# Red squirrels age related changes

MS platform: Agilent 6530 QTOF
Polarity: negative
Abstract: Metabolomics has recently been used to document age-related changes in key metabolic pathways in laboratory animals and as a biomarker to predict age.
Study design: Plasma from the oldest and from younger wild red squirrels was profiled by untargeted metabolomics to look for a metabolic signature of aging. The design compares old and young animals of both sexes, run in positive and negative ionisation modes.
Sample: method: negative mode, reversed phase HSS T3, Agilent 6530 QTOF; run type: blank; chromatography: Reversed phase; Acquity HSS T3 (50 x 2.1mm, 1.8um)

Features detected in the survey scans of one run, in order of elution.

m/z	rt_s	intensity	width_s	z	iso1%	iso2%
219.848	1123	1.3e3	10	-	-	-
125.873	1123	1.3e3	19	-	-	-
565.302	1123	7.3e3	5	1	35	12
531.310	1125	1.8e3	5	1	44	45
541.338	1126	4.9e3	5	1	37	-
247.082	1126	1.8e3	169	-	-	-
407.280	1127	1.4e3	5	1	26	-
643.276	1127	1.3e3	5	1	45	-
448.306	1128	4.2e3	5	1	38	-
603.224	1128	1.7e3	7	1	38	-
269.176	1128	1.3e3	6	-	-	-
497.276	1129	8.4e3	5	1	31	-
351.217	1129	2.0e3	8	-	-	-
567.315	1129	6.9e3	5	1	30	13
279.159	1129	1.5e3	5	-	-	-
279.869	1130	1.3e3	4	-	-	-
514.286	1131	1.8e3	11	-	-	-
224.062	1132	4.9e3	410	-	-	-
325.083	1132	8.0e3	5	1	19	33
579.220	1132	2.4e3	4	1	53	-
391.988	1132	1.8e3	4	-	-	-
527.191	1132	1.8e3	6	-	-	-
557.238	1133	5.9e3	4	1	37	-
289.108	1133	5.7e3	5	1	17	-
223.134	1133	5.1e3	5	1	22	-
357.093	1133	3.9e3	5	1	23	-
351.077	1133	2.8e3	5	1	25	-
347.064	1133	2.2e3	6	-	-	-
367.050	1133	1.9e3	4	-	-	-
280.622	1133	1.8e3	30	-	-	-
601.202	1133	1.6e3	3	-	-	-
268.273	1133	1.5e3	4	-	-	-
393.988	1133	1.2e3	2	-	-	-
565.301	1134	4.0e3	6	1	35	-
431.230	1134	1.6e3	6	1	28	25
249.150	1135	1.6e3	5	-	-	-
217.865	1136	1.4e3	10	-	-	-
242.945	1137	1.8e3	17	-	-	-
161.026	1137	1.7e3	2	-	-	-
246.075	1137	1.6e3	22	-	-	-
393.227	1137	1.7e3	4	1	25	-
331.249	1138	2.8e3	5	-	-	-
224.564	1138	1.7e3	6	-	-	-
219.847	1138	1.5e3	13	-	-	-
353.232	1138	1.3e3	15	-	-	-
253.083	1139	5.8e3	5	1	15	-
465.250	1139	4.3e3	5	1	37	-
351.217	1139	2.0e3	8	1	25	-
329.234	1140	3.5e3	7	-	-	-
134.864	1141	1.4e3	19	-	-	-
509.273	1141	3.7e3	5	-	-	-
489.274	1141	1.8e3	5	1	25	-
397.210	1141	1.4e3	9	-	-	-
266.103	1142	2.8e3	5	-	-	-
512.265	1142	1.4e3	14	-	-	-
646.319	1142	1.6e3	7	1	48	-
224.563	1143	1.3e3	13	-	-	-
273.111	1144	8.7e3	5	1	20	-
161.133	1144	6.0e3	4	1	14	-
263.082	1144	2.7e3	5	1	18	33
335.082	1144	2.4e3	5	-	-	-
341.098	1144	2.3e3	6	1	19	-
365.966	1144	2.2e3	6	1	19	87
305.049	1144	2.0e3	5	-	-	-
433.239	1144	1.5e3	4	-	-	-
701.464	1144	4.2e3	4	1	54	12
324.023	1144	2.6e3	6	-	-	-
533.304	1145	4.7e3	6	1	29	12
627.286	1145	3.0e3	5	1	51	18
334.052	1145	1.9e3	5	-	-	-
609.324	1145	1.5e3	5	-	-	-
326.021	1145	1.3e3	6	-	-	-
499.290	1145	1.5e3	5	-	-	-
522.261	1146	3.3e3	5	1	32	-
532.292	1147	7.3e3	3	-	-	-
393.263	1147	2.0e3	4	1	26	-
929.609	1147	1.4e3	4	1	58	-
600.278	1147	1.4e3	3	-	-	-
524.261	1148	1.4e3	6	1	39	-
564.226	1148	1.4e3	5	1	53	-
134.889	1148	2.4e3	7	-	-	-
333.205	1148	1.4e3	10	1	23	-
279.867	1148	1.4e3	9	-	-	-
164.836	1148	1.3e3	27	-	-	-
556.326	1149	3.0e3	5	1	28	-
957.970	1150	1.4e3	60	-	-	-
323.164	1152	2.5e3	14	-	-	-
387.287	1152	2.0e3	6	1	18	-
397.206	1152	1.8e3	20	-	-	-
215.165	1152	1.7e3	5	-	-	-
242.949	1152	1.6e3	16	-	-	-
579.279	1154	2.5e3	6	-	-	-
265.852	1154	1.4e3	16	-	-	-
567.318	1155	7.6e3	5	1	36	-
646.319	1156	1.8e3	5	-	-	-
254.623	1156	3.5e3	37	-	-	-
180.973	1156	3.0e3	133	-	-	-
239.069	1158	3.8e3	6	-	-	-
269.175	1158	2.2e3	7	1	19	-
134.864	1158	1.5e3	12	-	-	-
134.893	1160	2.4e3	59	-	-	-
242.951	1160	1.5e3	5	-	-	-
257.176	1161	7.0e3	5	1	22	-
510.254	1161	7.8e3	47	1	37	-
333.206	1161	2.7e3	5	-	-	-
453.253	1162	1.3e3	6	1	36	-
224.563	1162	1.3e3	18	-	-	-
464.301	1162	6.4e3	5	1	30	-
335.223	1162	4.0e3	7	1	24	-
371.192	1162	1.7e3	20	1	24	-
610.359	1163	3.8e3	5	1	39	12
134.889	1163	2.2e3	3	-	-	-
472.243	1163	1.3e3	7	-	-	-
271.835	1164	1.6e3	50	-	-	-
265.853	1164	1.3e3	37	-	-	-
246.074	1164	1.3e3	12	-	-	-
343.995	1165	1.3e3	99	-	-	-
399.221	1165	6.2e3	19	1	28	19
287.223	1166	1.4e3	6	-	-	-
411.235	1166	1.3e3	6	-	-	-
245.065	1167	1.3e3	15	-	-	-
351.217	1168	1.4e3	6	-	-	-
233.861	1168	1.8e3	52	-	-	-
391.285	1169	5.3e3	5	1	30	-
459.272	1169	3.3e3	5	-	-	-
427.241	1169	1.6e3	4	-	-	-
523.325	1169	1.4e3	5	1	45	-
472.247	1170	2.2e3	20	1	39	-
238.078	1170	1.7e3	170	-	-	-
489.273	1170	3.2e3	5	1	30	-
280.621	1170	1.4e3	22	-	-	-
293.174	1170	1.3e3	9	-	-	-
279.867	1171	1.5e3	43	-	-	-
134.864	1172	1.5e3	18	-	-	-
471.243	1172	7.1e3	18	-	-	-
646.320	1172	3.4e3	5	1	38	-
609.313	1172	2.9e3	8	-	-	-
583.310	1172	1.9e3	5	1	41	-
225.066	1172	1.7e3	101	-	-	-
211.170	1172	1.7e3	4	-	-	-
134.893	1173	2.5e3	18	-	-	-
281.863	1173	1.3e3	35	-	-	-
201.889	1173	1.9e3	56	-	-	-
219.847	1173	1.7e3	56	-	-	-
248.961	1173	1.6e3	52	-	-	-
280.622	1174	1.4e3	20	-	-	-
281.174	1174	1.3e3	7	-	-	-
546.298	1174	4.0e3	5	1	32	39
641.355	1174	2.8e3	4	1	34	-
215.869	1174	2.1e3	52	-	-	-
313.237	1175	1.4e3	6	-	-	-
566.333	1176	3.2e3	5	1	38	-
493.244	1176	3.7e3	5	1	33	-
529.268	1177	2.8e3	61	-	-	-
681.347	1177	1.5e3	6	1	34	-
289.122	1178	1.3e3	42	-	-	-
528.264	1179	7.7e3	65	-	-	-
243.195	1179	1.6e3	6	-	-	-
580.324	1179	2.4e3	6	-	-	-
433.279	1179	1.3e3	4	-	-	-
604.206	1180	1.5e3	4	-	-	-
542.332	1181	1.3e3	5	-	-	-
995.660	1181	1.4e3	4	1	68	66
335.222	1182	5.0e3	9	1	24	8
311.222	1184	4.7e3	5	1	21	-
459.272	1184	1.4e3	5	1	42	-
627.374	1184	3.1e3	5	1	39	15
391.285	1184	1.5e3	4	1	38	-
498.930	1185	7.1e3	18	-	-	-
425.201	1185	2.1e3	13	-	-	-
136.893	1185	1.4e3	26	-	-	-
269.839	1186	2.0e3	43	-	-	-
513.295	1186	2.0e3	5	-	-	-
347.169	1186	1.4e3	11	-	-	-
351.218	1186	2.3e3	10	1	32	20
523.328	1187	3.9e3	5	1	31	-
288.620	1187	3.6e3	115	1	18	-
243.196	1187	2.4e3	5	-	-	-
377.241	1187	1.3e3	6	-	-	-
217.865	1188	1.5e3	46	-	-	-
411.202	1188	4.8e3	5	1	32	-
433.280	1190	3.0e3	6	1	26	-
134.864	1190	1.7e3	14	-	-	-
246.075	1190	1.5e3	30	-	-	-
359.221	1190	1.5e3	30	-	-	-
495.296	1191	8.9e3	5	1	29	-
307.154	1191	1.3e3	3	-	-	-
453.284	1192	2.4e3	5	1	22	-
615.245	1193	6.3e3	5	1	36	9
613.232	1193	4.2e3	5	-	-	-
614.238	1193	3.3e3	5	-	-	-
484.268	1194	2.5e3	5	-	-	-
656.345	1194	1.7e3	5	1	52	-
433.259	1198	2.8e3	3	1	26	-
295.190	1198	1.6e3	8	-	-	-
247.081	1198	1.3e3	4	-	-	-
648.312	1198	1.6e3	5	1	30	-
313.237	1199	1.7e3	5	-	-	-
343.994	1199	1.4e3	142	-	-	-
345.169	1199	1.3e3	4	1	29	-
335.222	1199	5.4e3	5	1	26	-
570.299	1199	2.7e3	5	-	-	-
239.126	1201	2.4e3	4	-	-	-
614.233	1201	1.5e3	6	1	50	-
651.484	1201	6.6e3	4	1	40	15
604.203	1201	4.9e3	5	1	40	63
519.317	1201	3.3e3	4	-	-	-
542.333	1201	2.5e3	7	1	48	-
611.287	1201	2.2e3	5	1	47	-
301.093	1201	1.6e3	5	-	-	-
627.374	1202	1.8e3	5	1	53	-
624.262	1202	1.7e3	6	-	-	-
171.139	1202	1.6e3	6	-	-	-
495.294	1202	1.5e3	4	1	50	-
640.181	1202	2.3e3	6	1	35	97
300.067	1202	1.7e3	6	-	-	-
153.869	1202	1.5e3	5	-	-	-
290.039	1203	1.3e3	6	-	-	-
492.278	1203	1.3e3	6	-	-	-
529.268	1204	1.4e3	4	-	-	-
134.892	1204	3.0e3	33	-	-	-
641.354	1204	2.9e3	7	1	44	-
491.300	1205	1.5e3	2	-	-	-
132.868	1205	1.5e3	123	-	-	-
225.066	1206	1.6e3	18	-	-	-
246.074	1206	1.3e3	16	-	-	-
528.179	1207	5.8e3	5	1	39	-
248.961	1207	1.7e3	38	-	-	-
335.222	1208	7.8e3	5	1	25	-
207.836	1208	3.5e3	59	-	-	-
566.277	1211	2.4e3	9	1	37	-
134.864	1212	1.4e3	6	-	-	-
235.859	1212	1.3e3	9	-	-	-
249.185	1212	3.0e3	4	1	19	-
375.187	1212	1.5e3	5	-	-	-
435.275	1212	1.3e3	5	1	30	-
255.823	1213	2.0e3	53	-	-	-
289.121	1213	1.3e3	19	-	-	-
345.133	1213	5.5e3	5	1	22	-
271.835	1213	1.7e3	55	-	-	-
627.374	1214	3.1e3	5	1	46	-
335.105	1214	2.2e3	4	1	24	30
556.320	1214	1.6e3	4	1	28	-
311.222	1214	3.8e3	5	1	23	-
205.840	1215	3.8e3	59	-	-	-
529.267	1215	1.3e3	7	-	-	-
279.867	1216	1.9e3	60	-	-	-
233.861	1216	1.9e3	21	-	-	-
215.870	1216	1.8e3	54	-	-	-
466.260	1216	1.4e3	5	-	-	-
265.853	1217	1.3e3	25	-	-	-
604.324	1218	3.8e3	5	1	40	-
430.296	1218	2.8e3	4	-	-	-
437.290	1219	2.5e3	5	1	30	-
391.285	1220	5.3e3	5	1	30	-
587.165	1220	1.9e3	6	1	32	41
591.179	1220	1.8e3	5	1	36	-
427.256	1220	1.3e3	3	-	-	-
597.196	1220	2.6e3	5	-	-	-
607.149	1220	2.0e3	5	1	41	23
219.847	1221	1.6e3	8	-	-	-
510.245	1221	2.4e3	4	-	-	-
283.191	1222	7.3e3	5	1	19	-
627.375	1223	8.9e3	10	-	-	-
295.190	1223	2.5e3	6	-	-	-
397.224	1223	2.0e3	5	1	31	-
447.262	1223	2.0e3	4	-	-	-
195.139	1223	5.3e3	5	1	16	-
313.238	1223	5.2e3	5	-	-	-
281.140	1224	5.4e3	5	-	-	-
349.127	1224	2.9e3	4	-	-	-
510.257	1224	1.3e3	15	-	-	-
134.893	1225	3.2e3	33	-	-	-
271.191	1226	1.5e3	4	-	-	-
257.131	1227	6.1e3	5	1	18	26
481.282	1227	2.9e3	5	1	33	-
604.323	1227	2.3e3	6	1	39	-
242.949	1227	1.3e3	5	-	-	-
628.376	1228	3.4e3	10	-	-	-
503.322	1228	1.7e3	6	1	28	-
160.841	1229	3.3e3	34	-	-	-
484.283	1229	8.7e3	5	1	29	36
549.234	1229	2.7e3	4	1	49	-
573.172	1229	2.1e3	5	-	-	-
289.124	1229	1.5e3	13	-	-	-
548.231	1230	6.6e3	5	1	41	20
919.602	1230	5.9e3	4	1	62	19
584.282	1230	4.3e3	5	1	42	-
508.262	1230	3.8e3	4	-	-	-
507.260	1230	3.5e3	4	-	-	-
574.246	1230	2.2e3	5	1	42	52
575.171	1230	1.9e3	4	1	55	-
568.237	1230	1.3e3	3	-	-	-
578.263	1230	3.0e3	5	1	35	-
162.839	1230	2.4e3	77	-	-	-
646.254	1230	1.4e3	5	-	-	-
652.270	1230	1.4e3	5	1	32	-
257.819	1231	2.2e3	47	-	-	-
495.263	1231	1.3e3	6	-	-	-
528.179	1232	8.3e3	5	1	39	9
608.344	1232	7.9e3	5	1	40	12
209.834	1232	1.4e3	36	-	-	-
491.289	1232	1.8e3	5	-	-	-
405.230	1233	2.4e3	5	-	-	-
219.847	1233	1.6e3	23	-	-	-
233.861	1233	1.9e3	41	-	-	-
269.839	1234	1.9e3	57	-	-	-
475.269	1235	3.5e3	5	1	35	-
453.286	1235	8.0e3	5	1	32	7
604.325	1235	3.7e3	7	1	34	-
241.180	1235	2.7e3	5	1	20	-
566.278	1235	1.4e3	9	1	39	-
465.238	1236	1.6e3	4	-	-	-
503.318	1236	1.4e3	4	1	35	-
293.177	1236	1.3e3	6	-	-	-
443.257	1236	5.6e3	5	1	24	39
217.865	1236	1.6e3	36	-	-	-
134.865	1236	1.5e3	5	-	-	-
238.078	1237	1.7e3	38	-	-	-
549.269	1237	2.2e3	5	1	41	21
243.197	1238	2.8e3	5	1	17	-
539.244	1238	1.5e3	3	-	-	-
201.889	1239	1.7e3	63	-	-	-
295.189	1239	2.0e3	9	-	-	-
427.262	1241	3.0e3	5	1	27	37
459.274	1242	4.3e3	4	1	24	-
449.244	1242	1.3e3	4	-	-	-
377.269	1243	1.6e3	12	-	-	-
625.359	1244	6.4e3	5	1	45	13
283.128	1244	1.5e3	4	-	-	-
493.282	1245	1.3e3	4	-	-	-
248.959	1246	1.6e3	14	-	-	-
288.620	1248	4.2e3	79	-	-	-
119.908	1248	2.2e3	70	-	-	-
225.065	1248	1.6e3	35	-	-	-
174.956	1248	7.2e3	786	-	-	-
163.897	1248	2.8e3	122	-	-	-
269.210	1249	1.5e3	9	-	-	-
589.300	1249	2.0e3	4	1	36	-
604.325	1250	3.0e3	5	1	45	-
606.338	1251	2.1e3	5	1	37	-
521.277	1251	1.5e3	5	1	36	-
548.232	1252	3.8e3	5	1	38	17
289.122	1252	1.5e3	23	2	56	-
578.267	1252	1.5e3	5	1	42	-
574.249	1252	1.4e3	5	-	-	-
451.311	1252	1.4e3	4	-	-	-
506.266	1252	5.3e3	5	1	40	44
897.621	1252	3.6e3	4	1	54	-
584.282	1252	3.0e3	5	1	36	-
479.302	1252	2.0e3	5	-	-	-
919.605	1252	1.7e3	3	1	63	27
315.254	1253	5.0e3	4	1	21	-
285.207	1253	2.3e3	5	-	-	-
215.868	1253	1.8e3	5	-	-	-
257.820	1253	1.6e3	12	-	-	-
367.194	1253	1.9e3	5	1	31	-
219.847	1253	1.3e3	8	-	-	-
225.064	1254	1.3e3	12	-	-	-
611.380	1255	3.7e3	5	1	34	-
663.360	1255	1.7e3	9	1	38	24
280.622	1256	1.5e3	15	-	-	-
309.205	1256	1.3e3	15	-	-	-
620.340	1256	2.3e3	4	1	38	21
431.317	1258	5.5e3	4	1	35	5
567.317	1258	4.6e3	5	1	38	11
445.295	1258	3.0e3	4	1	37	-
597.363	1258	1.3e3	5	-	-	-
377.270	1258	1.6e3	9	-	-	-
145.928	1258	1.5e3	62	-	-	-
606.340	1259	2.3e3	5	-	-	-
242.946	1259	2.1e3	113	-	-	-
341.266	1259	1.5e3	2	-	-	-
607.346	1260	1.7e3	5	1	41	-
242.946	1263	1.9e3	24	-	-	-
317.212	1263	1.5e3	4	-	-	-
519.317	1264	3.4e3	4	1	34	-
134.864	1264	1.5e3	5	-	-	-
293.212	1266	5.2e3	6	1	24	-
473.277	1266	5.0e3	4	1	23	-
444.214	1266	2.9e3	5	-	-	-
434.185	1267	1.5e3	5	-	-	-
335.224	1267	1.4e3	5	-	-	-
279.232	1268	2.7e3	4	1	25	-
468.333	1268	2.2e3	4	-	-	-
483.298	1268	2.1e3	9	1	31	-
536.320	1268	1.5e3	3	1	37	-
345.242	1269	1.5e3	4	-	-	-
255.631	1269	1.4e3	26	-	-	-
315.253	1270	2.4e3	4	-	-	-
625.360	1270	1.9e3	7	1	33	-
505.338	1270	1.4e3	5	1	51	-
295.227	1271	6.7e3	4	1	20	-
297.204	1273	3.2e3	6	1	18	-
269.211	1274	5.3e3	7	-	-	-
331.190	1274	2.7e3	5	1	32	23
513.273	1275	3.8e3	37	1	43	-
242.944	1275	2.0e3	39	-	-	-
495.286	1275	1.5e3	11	-	-	-
205.840	1275	1.3e3	8	-	-	-
